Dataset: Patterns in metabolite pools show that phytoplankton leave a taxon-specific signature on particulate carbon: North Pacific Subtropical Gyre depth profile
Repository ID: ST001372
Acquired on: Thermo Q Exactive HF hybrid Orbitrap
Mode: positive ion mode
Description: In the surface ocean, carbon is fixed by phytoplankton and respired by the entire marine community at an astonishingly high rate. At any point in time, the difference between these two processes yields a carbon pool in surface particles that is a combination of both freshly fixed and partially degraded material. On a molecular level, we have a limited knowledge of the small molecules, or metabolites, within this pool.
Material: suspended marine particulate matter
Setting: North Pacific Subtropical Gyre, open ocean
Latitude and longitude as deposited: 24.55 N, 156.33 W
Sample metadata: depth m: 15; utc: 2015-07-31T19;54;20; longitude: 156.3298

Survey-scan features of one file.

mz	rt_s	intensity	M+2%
212.903	44	4.1e5	-
482.856	44	4.1e5	-
472.827	44	4.0e5	-
502.843	44	4.0e5	-
540.814	44	3.9e5	-
512.872	44	3.7e5	-
454.913	44	3.4e5	-
450.833	44	3.4e5	-
107.053	44	2.9e5	-
528.849	44	2.6e5	-
414.869	44	7.6e5	-
334.915	44	7.1e5	-
307.954	44	6.9e5	-
177.135	44	6.6e5	-
402.903	44	6.0e5	-
356.910	44	5.9e5	-
207.171	44	4.7e5	-
164.128	44	4.4e5	-
152.947	44	4.3e5	-
460.861	44	4.2e5	-
382.845	44	3.6e5	-
424.897	44	3.4e5	-
348.878	44	3.4e5	-
252.046	44	3.3e5	-
452.830	44	2.9e5	-
174.113	44	2.8e5	-
254.142	44	2.6e5	-
299.923	44	2.6e5	-
326.884	44	2.5e5	-
222.673	44	2.4e5	-
239.162	44	2.3e5	-
171.063	44	1.8e5	-
143.082	45	8.1e5	-
193.063	45	6.8e5	-
239.967	45	6.8e5	-
257.977	45	6.0e5	-
297.925	45	5.4e5	-
324.886	45	5.2e5	-
200.987	45	3.4e5	-
102.533	45	3.2e5	-
384.842	45	3.1e5	-
282.991	45	2.8e5	-
161.030	45	2.0e5	-
147.048	45	7.3e5	-
269.106	45	6.4e5	-
180.045	45	5.0e5	-
175.119	45	5.0e5	-
102.971	45	4.8e5	-
347.145	45	4.3e5	-
168.565	45	4.3e5	-
255.944	45	4.2e5	-
296.971	45	3.5e5	-
147.031	45	3.0e5	-
224.971	45	2.8e5	-
286.942	45	2.8e5	-
188.128	45	2.7e5	-
177.064	45	2.6e5	-
223.989	45	2.4e5	-
290.867	45	2.3e5	-
289.894	45	1.9e5	-
134.081	45	8.2e5	-
187.060	45	7.7e5	-
262.050	45	6.3e5	-
171.006	45	4.6e5	-
255.987	45	3.9e5	-
145.061	45	3.5e5	-
314.858	45	3.1e5	-
311.122	45	2.4e5	-
247.949	45	2.2e5	-
111.541	45	2.0e5	-
316.855	45	1.8e5	-
187.108	46	8.0e5	-
206.139	46	8.0e5	-
209.084	46	6.3e5	-
182.058	46	5.0e5	-
180.575	46	4.4e5	-
130.602	46	4.3e5	-
116.048	46	3.5e5	-
116.107	46	3.3e5	-
274.188	46	2.6e5	-
124.038	46	2.6e5	-
232.908	46	2.6e5	-
297.179	46	2.1e5	-
156.102	46	2.0e5	-
162.076	46	8.3e5	-
351.117	46	7.1e5	-
207.069	46	6.9e5	-
130.050	46	5.2e5	-
176.011	46	5.1e5	-
196.004	46	2.4e5	-
130.087	46	6.5e5	-
205.119	46	4.1e5	-
223.064	46	4.0e5	-
242.858	46	3.6e5	-
218.139	46	3.3e5	-
143.118	46	3.1e5	-
120.102	46	2.8e5	-
142.035	46	2.7e5	-
142.134	46	2.3e5	-
197.090	46	2.2e5	-
278.027	46	2.1e5	-
287.897	46	2.1e5	-
217.069	46	1.8e5	-
233.969	46	1.7e5	-
170.118	46	8.2e5	-
148.097	46	6.0e5	-
114.559	46	5.8e5	-
113.108	46	5.1e5	-
130.134	46	4.8e5	-
119.082	46	4.7e5	-
147.113	46	4.4e5	-
120.066	46	4.3e5	-
133.097	46	4.0e5	-
131.118	46	3.8e5	-
144.982	46	3.2e5	-
101.108	46	3.1e5	-
158.081	46	3.0e5	-
145.097	46	2.9e5	-
144.113	46	2.1e5	-
188.035	46	2.1e5	-
225.926	46	2.1e5	-
141.102	46	1.9e5	-
372.799	46	1.6e5	-
256.984	47	8.1e5	-
129.103	47	7.4e5	-
182.067	47	7.3e5	-
213.124	47	6.9e5	-
246.145	47	6.6e5	-
95.546	47	4.4e5	-
219.170	47	4.3e5	-
302.814	47	3.9e5	-
314.780	47	3.9e5	-
262.933	47	3.2e5	-
148.061	47	2.9e5	-
360.773	47	2.6e5	-
186.897	47	2.6e5	-
99.532	47	2.5e5	-
368.805	47	2.3e5	-
372.738	47	2.1e5	-
114.040	47	2.1e5	-
200.859	47	2.1e5	-
166.053	47	8.0e5	-
244.958	47	7.8e5	-
169.072	47	7.8e5	-
190.108	47	7.4e5	-
246.955	47	6.1e5	-
186.061	47	5.3e5	-
260.936	47	4.6e5	-
401.130	47	4.2e5	-
432.173	47	3.2e5	-
300.817	47	2.9e5	-
273.916	47	2.9e5	-
215.897	47	2.9e5	-
216.081	47	2.6e5	-
231.971	47	2.5e5	-
316.777	47	2.5e5	-
312.783	47	2.5e5	-
248.953	47	2.4e5	-
304.811	47	2.0e5	-
154.072	47	2.0e5	-
91.045	47	2.0e5	-
176.033	47	1.9e5	-
358.776	47	1.7e5	-
214.943	47	1.6e5	-
186.028	47	1.6e5	-
97.077	47	8.2e5	-
233.150	47	6.7e5	-
150.059	47	6.6e5	-
269.111	47	3.1e5	-
177.058	47	1.7e5	-
298.044	47	1.5e5	-
113.071	48	7.2e5	-
152.141	48	6.5e5	-
153.077	48	5.5e5	-
129.052	48	4.6e5	-
176.066	48	4.0e5	-
167.566	48	3.2e5	-
173.127	48	3.0e5	-
156.113	48	2.5e5	-
189.076	48	2.5e5	-
276.156	48	1.5e5	-
172.108	48	1.3e5	-
173.116	48	1.2e5	-
246.964	48	6.2e5	-
114.067	48	5.7e5	-
260.161	48	5.6e5	-
260.197	48	5.4e5	-
181.072	48	3.1e5	-
146.093	48	3.0e5	-
159.113	48	3.0e5	-
224.982	48	2.8e5	-
271.129	48	2.5e5	-
174.118	48	2.3e5	-
254.042	48	2.3e5	-
194.650	48	2.3e5	-
156.077	48	2.1e5	-
128.082	48	2.0e5	-
144.605	48	1.5e5	-
159.560	48	1.3e5	-
200.076	48	8.1e5	-
204.066	48	7.6e5	-
202.033	48	7.2e5	-
184.980	48	6.4e5	-
228.035	48	5.3e5	-
255.098	48	5.0e5	-
200.041	48	4.6e5	-
243.059	48	4.6e5	-
198.010	48	4.0e5	-
244.014	48	3.5e5	-
122.072	48	3.5e5	-
127.087	48	3.3e5	-
213.135	48	3.0e5	-
191.034	48	3.0e5	-
215.648	48	3.0e5	-
242.939	48	2.8e5	-
239.034	48	2.7e5	-
209.045	48	2.6e5	-
111.558	48	2.5e5	-
177.051	48	2.4e5	-
300.036	48	2.2e5	-
166.121	48	2.0e5	-
239.989	48	1.7e5	-
260.946	48	1.5e5	-
220.957	48	1.3e5	-
246.011	48	1.3e5	-
237.091	48	1.3e5	-
145.108	49	7.4e5	-
167.074	49	6.9e5	-
234.539	49	6.5e5	-
237.032	49	5.3e5	-
136.062	49	4.9e5	-
156.984	49	4.7e5	-
266.075	49	4.7e5	-
183.034	49	4.6e5	-
208.530	49	3.6e5	-
141.047	49	3.5e5	-
123.055	49	3.4e5	-
166.086	49	3.2e5	-
198.011	49	2.9e5	-
126.067	49	2.8e5	-
165.051	49	2.5e5	-
438.028	49	2.5e5	-
246.091	49	2.1e5	-
213.124	49	7.5e5	-
187.060	49	5.0e5	-
206.037	49	4.2e5	-
296.047	49	4.1e5	-
221.084	49	3.2e5	-
449.994	49	2.7e5	-
416.045	49	2.6e5	-
454.979	49	2.5e5	-
421.031	49	2.4e5	-
230.139	49	2.3e5	-
227.549	49	2.0e5	-
443.013	49	1.9e5	-
411.067	49	1.9e5	-
333.130	49	1.7e5	-
171.993	49	1.7e5	-
465.122	49	1.6e5	-
216.940	49	1.1e5	-
198.965	49	3.6e5	-
261.145	49	3.2e5	-
169.977	49	2.1e5	-
234.826	49	2.0e5	-
156.085	49	1.8e5	-
173.916	49	1.5e5	-
341.994	49	1.4e5	-
291.831	49	1.2e5	-
209.048	49	1.1e5	-
141.066	50	4.8e5	-
345.103	50	3.1e5	-
233.872	50	1.6e5	-
232.829	50	1.4e5	-
219.892	50	1.3e5	-
339.997	50	1.2e5	-
175.949	50	1.2e5	-
270.869	50	1.1e5	-
215.139	50	1.1e5	-
174.871	50	1.1e5	-
322.812	50	1.0e5	-
180.895	50	1.0e5	-
236.824	50	9.9e4	-
192.882	50	7.9e4	-
689.212	50	2.5e5	-
199.988	50	2.3e5	-
285.145	50	1.8e5	-
245.959	50	1.6e5	-
247.956	50	1.3e5	-
245.936	50	1.2e5	-
196.108	50	1.2e5	-
139.051	50	1.2e5	-
267.918	50	1.1e5	-
166.046	50	1.1e5	-
194.878	50	9.5e4	-
288.851	50	8.6e4	-
103.087	50	6.3e5	-
222.879	50	5.0e5	-
142.098	50	3.6e5	-
100.087	50	3.2e5	-
294.782	50	2.5e5	-
115.051	50	2.3e5	-
109.077	50	2.2e5	-
277.850	50	1.8e5	-
336.860	50	1.7e5	-
282.835	50	1.6e5	-
180.062	50	1.5e5	-
154.014	50	1.4e5	-
370.741	50	1.4e5	-
360.773	50	1.3e5	-
316.978	50	1.2e5	-
167.129	50	1.2e5	-
135.077	50	1.1e5	-
408.703	50	1.1e5	-
124.087	51	7.5e5	-
251.940	51	4.1e5	-
222.656	51	2.8e5	-
273.856	51	2.1e5	-
95.061	51	1.6e5	-
338.797	51	1.5e5	-
193.089	51	1.4e5	-
340.794	51	1.3e5	-
194.041	51	1.2e5	-
169.965	51	1.0e5	-
290.848	51	1.0e5	-
346.889	51	9.5e4	-
194.118	51	8.8e4	-
111.021	51	8.4e4	-
186.113	51	5.0e5	-
229.958	51	2.7e5	-
180.575	51	2.6e5	-
350.744	51	2.6e5	-
290.788	51	2.1e5	-
268.872	51	2.0e5	-
352.741	51	2.0e5	-
112.087	51	1.8e5	-
174.527	51	1.6e5	-
157.939	51	1.3e5	-
304.914	51	1.2e5	-
410.700	51	1.1e5	-
258.982	51	1.1e5	-
213.983	51	1.0e5	-
354.089	51	9.7e4	-
188.564	51	9.5e4	-
177.946	51	9.5e4	-
362.770	51	9.3e4	-
218.920	51	9.0e4	-
298.880	51	8.6e4	-
398.753	51	7.8e4	-
221.942	51	7.4e4	-
98.072	51	6.9e5	-
140.082	51	4.6e5	-
217.894	51	3.4e5	-
215.016	51	3.1e5	-
292.785	51	3.0e5	-
275.853	51	2.8e5	-
280.838	51	2.7e5	-
236.998	51	2.0e5	-
224.876	51	2.0e5	-
139.098	51	1.6e5	-
168.102	51	1.3e5	-
339.069	51	1.2e5	-
430.697	51	1.2e5	-
338.960	51	1.2e5	-
432.694	51	1.1e5	-
170.093	51	1.1e5	-
354.738	51	1.1e5	-
321.846	51	1.0e5	-
302.917	51	1.0e5	-
175.913	51	9.9e4	-
162.002	51	9.8e4	-
193.974	51	9.7e4	-
257.985	51	9.1e4	-
167.068	51	8.3e4	-
231.084	51	8.2e5	-
199.058	51	6.1e5	-
369.127	51	2.1e5	-
158.093	51	1.3e5	-
133.061	51	1.1e5	-
226.992	51	9.3e4	-
237.021	51	8.6e4	-
132.085	51	8.5e4	-
239.967	51	7.9e4	-
221.040	52	1.4e5	-
233.968	52	1.1e5	-
394.819	52	1.0e5	-
177.076	52	9.6e4	-
157.097	52	8.2e5	-
105.004	52	6.8e5	-
120.981	52	5.2e5	-
212.074	52	4.3e5	-
123.056	52	4.0e5	-
159.011	52	3.2e5	-
168.088	52	3.1e5	-
197.041	52	2.9e5	-
174.025	52	2.8e5	-
156.014	52	2.8e5	-
162.008	52	2.4e5	-
113.024	52	2.2e5	-
199.169	52	2.1e5	-
369.051	52	1.4e5	-
